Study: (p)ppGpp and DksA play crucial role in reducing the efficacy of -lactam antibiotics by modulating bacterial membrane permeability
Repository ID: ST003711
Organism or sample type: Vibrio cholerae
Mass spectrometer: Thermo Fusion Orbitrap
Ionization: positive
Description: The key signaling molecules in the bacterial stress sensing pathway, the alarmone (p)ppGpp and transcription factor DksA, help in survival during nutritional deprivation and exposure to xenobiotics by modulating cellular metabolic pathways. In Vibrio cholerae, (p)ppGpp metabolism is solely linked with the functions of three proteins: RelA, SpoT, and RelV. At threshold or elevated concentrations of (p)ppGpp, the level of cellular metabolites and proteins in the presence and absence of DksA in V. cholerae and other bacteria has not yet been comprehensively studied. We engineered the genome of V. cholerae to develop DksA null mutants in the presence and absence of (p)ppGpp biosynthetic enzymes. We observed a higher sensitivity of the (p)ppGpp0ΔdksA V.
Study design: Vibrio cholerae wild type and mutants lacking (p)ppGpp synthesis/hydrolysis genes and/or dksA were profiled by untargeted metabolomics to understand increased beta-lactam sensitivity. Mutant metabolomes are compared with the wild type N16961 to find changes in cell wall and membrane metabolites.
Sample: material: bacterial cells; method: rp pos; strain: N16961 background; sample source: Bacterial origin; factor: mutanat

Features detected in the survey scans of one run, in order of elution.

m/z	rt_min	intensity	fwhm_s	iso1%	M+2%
216.9956	0.13	3.6e3	14	-	-
307.3037	0.13	2.7e3	16	-	-
135.0233	0.16	3.0e3	14	-	-
173.0801	0.19	3.9e3	19	-	-
450.1134	0.19	3.8e3	11	-	-
161.1172	0.19	3.3e3	16	-	-
286.2823	0.22	3.8e3	21	-	-
159.1129	0.22	3.1e3	27	-	-
129.0547	0.25	5.1e3	21	-	-
126.0551	0.25	4.9e3	25	-	-
115.0389	0.25	4.6e3	14	-	-
158.0812	0.25	3.3e3	16	-	-
250.1883	0.25	3.0e3	21	-	-
267.1956	0.25	2.8e3	16	-	-
145.0860	0.25	2.8e3	14	-	-
277.2650	0.28	7.5e3	21	-	-
184.0581	0.28	5.1e3	14	-	-
118.0945	0.28	4.2e3	16	-	-
245.9489	0.28	4.1e3	7	-	-
270.2510	0.28	3.4e3	16	-	-
428.3816	0.28	3.2e3	23	-	-
178.9638	0.31	4.5e3	18	-	-
83.0493	0.31	4.2e3	25	-	-
348.1596	0.31	3.9e3	14	-	-
181.0854	0.31	2.7e3	18	-	-
233.1900	0.34	3.0e3	9	-	-
165.0910	0.37	4.0e4	9	-	-
217.1588	0.37	3.8e3	11	-	-
302.1445	0.37	3.6e3	16	-	-
163.0390	0.37	2.9e3	18	-	-
231.1955	0.37	2.8e3	9	-	-
391.1155	0.37	2.8e3	16	-	-
186.1570	0.37	2.7e3	18	-	-
131.1068	0.40	4.1e3	16	-	-
143.9591	0.40	3.3e3	16	-	-
175.1112	0.40	3.3e3	7	-	-
279.2724	0.40	2.8e3	21	-	-
118.0500	0.43	4.5e3	21	-	-
179.1795	0.43	3.7e3	21	-	-
278.2326	0.43	3.6e3	9	-	-
179.1067	0.46	4.4e3	12	-	-
206.1985	0.46	3.4e3	7	-	-
113.0234	0.49	4.1e3	23	-	-
162.9914	0.54	3.7e4	5	-	-
145.0346	0.54	3.5e4	7	-	-
125.9863	0.54	3.5e4	5	-	-
161.0122	0.54	2.5e4	7	-	-
166.9864	0.54	1.7e4	5	-	-
143.9968	0.54	1.2e4	7	-	-
177.0070	0.54	7.4e3	5	-	-
301.1411	0.60	3.1e4	9	-	-
225.1825	0.60	2.7e4	7	-	-
185.1148	0.60	2.5e4	9	-	-
183.1012	0.60	1.2e4	48	-	-
175.1091	0.63	3.3e4	14	-	-
441.2977	0.63	2.8e4	11	-	-
120.9662	0.69	3.8e4	5	-	-
195.0029	0.72	3.1e4	7	-	-
243.0265	0.72	2.1e4	9	-	-
360.0691	0.72	2.1e4	9	-	-
261.0582	0.75	3.6e4	7	-	-
275.1351	0.75	1.3e4	9	-	-
630.0708	0.78	4.1e4	11	-	-
320.1454	0.78	3.3e4	7	-	-
113.0234	0.78	1.4e4	9	-	-
405.0096	0.78	1.1e4	14	-	-
119.0852	0.78	8.3e3	28	-	-
70.0653	0.81	3.4e4	5	-	-
127.0391	0.81	3.1e4	9	-	-
261.0371	0.81	2.8e4	11	-	-
429.0894	0.81	2.7e4	19	-	-
226.1550	0.81	2.7e4	7	-	-
207.0976	0.81	2.3e4	7	-	-
97.0285	0.81	1.8e4	12	-	-
85.0285	0.81	1.6e4	11	-	-
191.1026	0.81	1.2e4	7	-	-
203.0855	0.81	1.2e4	11	-	-
119.0178	0.81	6.8e3	7	-	-
117.0547	0.81	6.8e3	18	-	-
710.1373	0.81	6.6e3	7	-	-
374.1029	0.81	6.3e3	19	-	-
143.0339	0.81	6.2e3	9	-	-
107.0493	0.81	6.1e3	9	-	-
219.0976	0.84	4.0e4	5	-	-
291.1187	0.84	3.3e4	7	-	-
145.0496	0.84	2.4e4	9	-	-
173.0921	0.84	1.4e4	7	-	-
163.0602	0.84	1.2e4	7	-	-
246.1271	0.84	1.0e4	21	-	-
217.1183	0.84	1.0e4	11	-	-
198.0868	0.84	8.9e3	9	-	-
642.0824	0.84	6.6e3	7	-	-
119.0704	0.84	5.2e3	167	-	-
374.2034	0.87	1.8e4	5	-	-
157.0244	0.87	8.1e3	12	-	-
132.1496	0.87	5.3e3	30	-	-
213.1486	0.87	4.6e3	19	-	-
217.0319	0.90	9.3e3	9	-	-
137.0961	0.90	5.7e3	12	-	-
225.1961	0.90	4.1e3	23	-	-
178.9927	0.93	3.3e4	11	-	-
403.1276	0.93	2.1e4	44	-	-
125.0389	0.93	2.0e4	28	-	-
306.9973	0.93	1.3e4	9	-	-
174.0873	0.93	1.1e4	14	-	-
172.9847	0.93	7.6e3	7	-	-
142.9481	0.93	6.0e3	11	-	-
253.2527	0.93	5.7e3	9	-	-
214.0893	0.93	5.5e3	11	-	-
129.0659	0.93	5.3e3	21	-	-
163.1482	0.93	4.9e3	46	-	-
278.1833	0.93	4.8e3	14	-	-
165.1638	0.93	4.7e3	89	-	-
225.1846	0.93	3.6e3	32	-	-
121.0860	0.96	4.1e4	50	-	-
341.0034	0.96	2.0e4	58	-	-
167.0914	0.96	1.8e4	14	-	-
362.9853	0.96	1.6e4	32	-	-
204.9924	0.96	1.5e4	11	-	-
334.9963	0.96	8.5e3	7	-	-
143.0703	0.96	5.5e3	28	-	-
181.0288	0.96	4.6e3	41	-	-
131.0703	0.96	4.2e3	30	-	-
203.1430	0.96	3.9e3	21	-	-
421.3223	0.96	3.5e3	12	-	-
218.9812	0.99	3.5e4	11	-	-
322.9928	0.99	2.0e4	58	-	-
293.0084	0.99	1.7e4	7	-	-
203.0036	0.99	1.2e4	9	-	-
234.9536	0.99	9.8e3	9	-	-
233.9458	0.99	9.1e3	9	-	-
205.0473	0.99	8.4e3	12	-	-
445.0021	0.99	7.3e3	14	-	-
378.1145	0.99	7.2e3	14	-	-
441.0191	0.99	6.8e3	7	-	-
115.0390	0.99	6.6e3	27	-	-
481.0469	0.99	6.1e3	9	-	-
72.0445	0.99	5.1e3	44	-	-
161.0961	0.99	4.7e3	179	-	-
164.9845	0.99	4.1e3	25	-	-
118.0500	0.99	3.8e3	14	-	-
829.2822	1.02	1.6e4	11	-	-
237.0793	1.02	1.0e4	44	-	-
116.9772	1.02	5.5e3	9	-	-
484.2015	1.05	3.1e4	9	-	-
80.0208	1.05	2.5e4	9	-	-
159.0310	1.05	1.9e4	7	-	-
79.0302	1.05	8.1e3	7	-	-
317.2122	1.05	7.6e3	9	-	-
348.0287	1.05	6.9e3	14	-	-
165.0067	1.05	6.1e3	7	-	-
166.9953	1.05	4.5e3	7	-	-
127.0346	1.05	4.3e3	21	-	-
162.9737	1.08	3.9e4	9	-	-
196.1002	1.08	3.2e4	7	-	-
240.9876	1.08	2.4e4	7	-	-
180.9842	1.08	1.5e4	14	-	-
233.1570	1.08	1.5e4	11	-	-
178.9460	1.08	1.2e4	9	-	-
260.1969	1.08	1.2e4	9	-	-
194.9902	1.08	1.2e4	9	-	-
149.0961	1.08	7.9e3	89	-	-
484.1168	1.11	4.3e4	9	-	-
242.5620	1.11	3.1e4	11	-	-
129.1023	1.11	8.5e3	12	-	-
392.0344	1.11	8.3e3	12	-	-
520.1393	1.11	3.9e3	23	-	-
151.9746	1.11	3.8e3	14	-	-
349.0545	1.14	1.4e4	9	-	-
392.3371	1.14	1.3e4	7	-	-
163.1118	1.14	9.1e3	191	-	-
308.0643	1.14	8.2e3	7	-	-
79.0544	1.14	7.3e3	71	-	-
350.1559	1.14	4.5e3	16	-	-
239.2370	1.14	4.1e3	16	-	-
188.0918	1.14	3.9e3	14	-	-
487.1784	1.17	3.1e4	11	23	-
148.0969	1.17	2.3e4	9	-	-
349.0676	1.17	1.9e4	18	-	-
146.0925	1.17	1.8e4	9	-	-
695.1334	1.17	1.6e4	18	-	-
153.0538	1.17	1.4e4	9	-	-
711.1284	1.17	1.3e4	7	-	-
130.0863	1.17	9.0e3	46	-	-
375.2239	1.17	8.2e3	11	-	-
245.0768	1.17	7.6e3	9	-	-
89.1075	1.17	5.6e3	30	-	-
263.1603	1.17	5.6e3	11	-	-
175.0358	1.17	5.6e3	7	-	-
717.1156	1.17	5.3e3	14	-	-
174.1278	1.17	3.5e3	34	-	-
190.0126	1.19	3.9e4	9	-	-
441.1109	1.19	3.1e4	11	-	-
211.0689	1.19	3.1e4	11	-	-
386.0473	1.19	2.7e4	9	-	-
373.1049	1.19	2.6e4	191	-	-
266.0748	1.19	2.5e4	12	-	-
189.0869	1.19	2.0e4	12	-	-
196.9870	1.19	1.7e4	9	-	-
192.1594	1.19	1.5e4	12	-	-
217.1295	1.19	1.4e4	12	-	-
212.9593	1.19	1.1e4	9	-	-
390.1371	1.19	1.1e4	11	-	-
243.9778	1.19	9.7e3	7	-	-
221.0591	1.19	7.8e3	16	-	-
320.1452	1.19	7.8e3	7	-	-
193.1218	1.19	5.7e3	48	-	-
205.0707	1.22	2.2e4	9	-	-
214.9976	1.22	2.1e4	7	-	-
217.0819	1.22	1.6e4	16	-	-
240.1078	1.22	1.6e4	9	-	-
187.0601	1.22	1.4e4	9	-	-
267.0589	1.22	8.4e3	11	-	-
93.0128	1.22	6.6e3	28	-	-
153.0338	1.22	4.8e3	35	-	-
468.1020	1.22	4.8e3	9	-	-
239.0639	1.22	4.7e3	9	-	-
175.1482	1.22	3.2e3	25	-	-
320.3160	1.25	2.4e4	19	18	-
261.0372	1.25	2.2e4	11	-	-
277.1799	1.25	2.0e4	193	-	-
141.9587	1.25	1.6e4	46	-	-
306.3003	1.25	1.5e4	18	-	-
125.9863	1.25	1.4e4	14	-	-
504.0615	1.25	1.4e4	9	-	-
134.0449	1.25	1.3e4	9	-	-
225.1486	1.25	4.5e3	11	-	-
464.1306	1.25	3.9e3	16	-	-
165.1274	1.25	3.9e3	12	-	-
594.1586	1.25	3.3e3	20	-	-
330.0731	1.28	1.9e4	12	-	-
271.2268	1.28	1.5e4	480	-	-
382.1722	1.28	1.4e4	16	-	-
433.2044	1.28	9.9e3	7	-	-
193.0287	1.28	6.6e3	16	-	-
332.2796	1.28	5.9e3	14	-	-
278.2327	1.28	5.0e3	9	-	-
251.0697	1.31	1.3e4	12	-	-
172.9770	1.31	8.8e3	32	-	-
183.1015	1.31	7.1e3	14	-	-
406.1458	1.31	6.9e3	16	-	-
133.0346	1.31	6.2e3	35	-	-
121.0165	1.31	4.5e3	11	-	-
104.0530	1.34	2.4e4	9	-	-
145.1336	1.34	1.9e4	14	-	-
286.0898	1.34	1.8e4	9	-	-
166.0533	1.34	1.1e4	11	-	-
246.0973	1.34	5.1e3	7	-	-
469.0992	1.34	4.3e3	19	-	-
81.0449	1.34	3.8e3	16	-	-
132.9583	1.37	3.4e4	128	-	-
680.1102	1.37	2.0e4	16	28	-
130.9652	1.37	1.2e4	43	-	-
199.1329	1.37	4.6e3	48	-	-
285.2425	1.37	3.6e3	14	-	-
95.0605	1.37	2.9e3	14	-	-
168.0656	1.40	2.1e4	12	-	-
398.2903	1.40	1.3e4	9	-	-
148.0427	1.40	1.2e4	11	-	-
207.0798	1.40	1.0e4	11	-	-
384.2746	1.40	9.3e3	7	-	-
303.1664	1.40	8.4e3	11	-	-
96.0445	1.40	6.6e3	7	-	-
276.1079	1.40	5.0e3	18	-	-
404.1272	1.40	5.0e3	19	-	-
223.1602	1.40	4.9e3	35	-	-
177.9923	1.40	4.7e3	30	-	-
302.0638	1.40	4.6e3	7	-	-
100.1122	1.43	4.4e3	7	-	-
129.0659	1.43	3.9e3	21	-	-
164.9845	1.43	3.6e3	9	-	-
220.0816	1.46	3.1e4	14	23	-
171.0264	1.46	1.4e4	9	-	-
167.9716	1.46	5.7e3	140	-	-
193.1214	1.46	5.4e3	62	-	-
702.0923	1.49	7.3e3	14	-	-
302.1720	1.49	4.6e3	12	-	-
147.0139	1.49	4.3e3	23	-	-
240.1651	1.49	4.1e3	12	-	-
107.9669	1.49	3.9e3	16	-	-
384.9675	1.49	3.9e3	14	-	-
90.0632	1.49	3.2e3	12	-	-
165.0910	1.52	3.6e4	18	-	-
299.2945	1.52	8.1e3	122	-	-
100.0758	1.52	5.4e3	67	-	-
255.1721	1.52	4.5e3	12	-	-
267.1956	1.52	4.4e3	23	-	-
203.1066	1.52	3.5e3	14	-	-
106.0042	1.52	2.8e3	12	-	-
236.9982	1.55	1.3e4	12	-	-
175.0237	1.55	1.1e4	11	-	-
171.1016	1.55	6.1e3	94	-	-
169.0860	1.55	5.8e3	44	-	-
195.1380	1.55	5.5e3	165	-	-
267.1320	1.55	4.9e3	14	-	-
142.1672	1.55	4.5e3	53	-	-
238.1526	1.55	3.6e3	12	-	-
203.0163	1.55	3.0e3	12	-	-
249.1850	1.58	1.6e4	188	-	-
240.1078	1.58	1.5e4	11	-	-
261.0372	1.58	9.4e3	9	-	-
159.1129	1.58	8.2e3	60	-	-
262.9978	1.58	6.3e3	12	-	-
430.0885	1.58	6.0e3	62	-	-
112.0758	1.58	4.3e3	25	-	-
186.9914	1.58	4.2e3	18	-	-
307.0337	1.58	4.0e3	9	-	-
236.2090	1.58	3.9e3	41	-	-
282.0508	1.58	2.5e3	16	-	-
210.0608	1.61	3.1e4	14	-	-
205.0707	1.61	2.3e4	11	-	-
205.1183	1.61	1.9e4	14	-	-
276.9868	1.61	1.4e4	12	-	-
217.1678	1.61	1.2e4	19	-	-
147.0289	1.61	1.2e4	12	-	-
187.0601	1.61	1.1e4	12	-	-
183.1014	1.61	9.2e3	9	-	-
225.1845	1.61	7.0e3	55	-	-
429.0253	1.61	5.5e3	7	-	-
155.0703	1.61	4.9e3	18	-	-
103.0391	1.61	4.7e3	43	-	-
191.1794	1.61	4.3e3	32	-	-
121.0166	1.61	3.7e3	19	-	-
136.0757	1.61	3.5e3	12	-	-
161.1172	1.61	3.4e3	25	-	-
139.0386	1.61	3.3e3	11	-	-
285.2425	1.61	3.1e3	12	-	-
129.0183	1.64	2.1e4	12	-	-
193.0343	1.64	7.8e3	12	-	-
156.1464	1.64	6.9e3	372	-	-
291.9513	1.64	6.3e3	11	-	-
369.3517	1.64	5.9e3	170	-	-
344.0912	1.64	5.5e3	14	-	-
437.0904	1.64	5.0e3	7	-	-
131.0704	1.64	4.7e3	64	-	-
330.9908	1.64	4.3e3	11	-	-
301.0587	1.64	3.3e3	19	-	-
165.0910	1.67	3.9e4	16	-	-
247.1289	1.67	2.5e4	12	-	-
187.1078	1.67	6.8e3	25	-	-
211.2057	1.67	6.3e3	124	-	-
175.1329	1.67	4.4e3	9	-	-
313.2140	1.67	4.2e3	9	-	-
89.1075	1.67	4.2e3	27	-	-
141.0139	1.67	3.7e3	18	-	-
197.1156	1.67	3.7e3	11	-	-
274.0814	1.70	8.5e3	7	-	-
477.0421	1.70	5.1e3	7	-	-
226.1591	1.70	4.8e3	53	-	-
250.1299	1.70	4.4e3	11	-	-
70.0653	1.70	3.8e3	16	-	-
177.1274	1.70	3.6e3	23	-	-
175.0017	1.73	3.5e4	12	-	-
101.0962	1.73	2.3e4	186	-	-
271.2632	1.73	1.9e4	186	-	-
433.2787	1.73	1.7e4	9	-	-
84.0445	1.73	1.2e4	21	-	-
234.0972	1.73	1.1e4	23	-	-
296.0634	1.73	1.1e4	9	-	-
181.0097	1.73	8.5e3	7	-	-
220.9983	1.73	6.5e3	7	-	-
373.0806	1.73	5.6e3	43	-	-
224.0779	1.73	4.9e3	18	-	-
136.1202	1.73	4.6e3	34	-	-
258.2509	1.73	4.6e3	58	-	-
594.1583	1.73	4.1e3	30	-	-
111.0806	1.76	3.2e4	96	10	-
138.0429	1.76	2.5e4	12	-	-
246.1448	1.76	1.4e4	14	-	-
419.2630	1.76	1.0e4	9	-	-
374.1029	1.76	1.0e4	28	-	-
311.0402	1.76	9.8e3	9	-	-
163.0613	1.76	7.5e3	18	-	-
320.1453	1.76	6.0e3	7	-	-
83.0493	1.76	4.8e3	41	-	-
161.9696	1.76	4.1e3	66	-	-
124.1203	1.76	3.9e3	34	-	-
250.2013	1.76	3.3e3	25	-	-
169.1587	1.79	1.2e4	220	-	-
180.0880	1.79	1.2e4	16	-	-
136.9532	1.79	1.2e4	106	-	-
266.0884	1.79	1.0e4	7	-	-
357.0670	1.79	8.3e3	80	-	-
164.9481	1.79	6.3e3	138	-	-
246.1166	1.79	5.2e3	14	-	-
182.1037	1.79	4.9e3	11	-	-
224.1142	1.79	4.7e3	9	-	-
252.1887	1.79	4.6e3	12	-	-
223.1601	1.79	4.3e3	23	-	-
241.1798	1.79	3.4e3	14	-	-
232.0129	1.82	6.2e3	9	-	-
265.2527	1.82	6.1e3	204	-	-
139.0391	1.82	4.0e3	23	-	-
214.0024	1.82	3.7e3	7	-	-
241.2526	1.82	3.6e3	28	-	-
465.1277	1.82	3.4e3	23	-	-
206.1984	1.82	3.3e3	21	-	-
173.0808	1.82	3.3e3	14	-	-
152.0319	1.84	3.7e4	12	-	-
225.2213	1.84	8.1e3	266	-	-
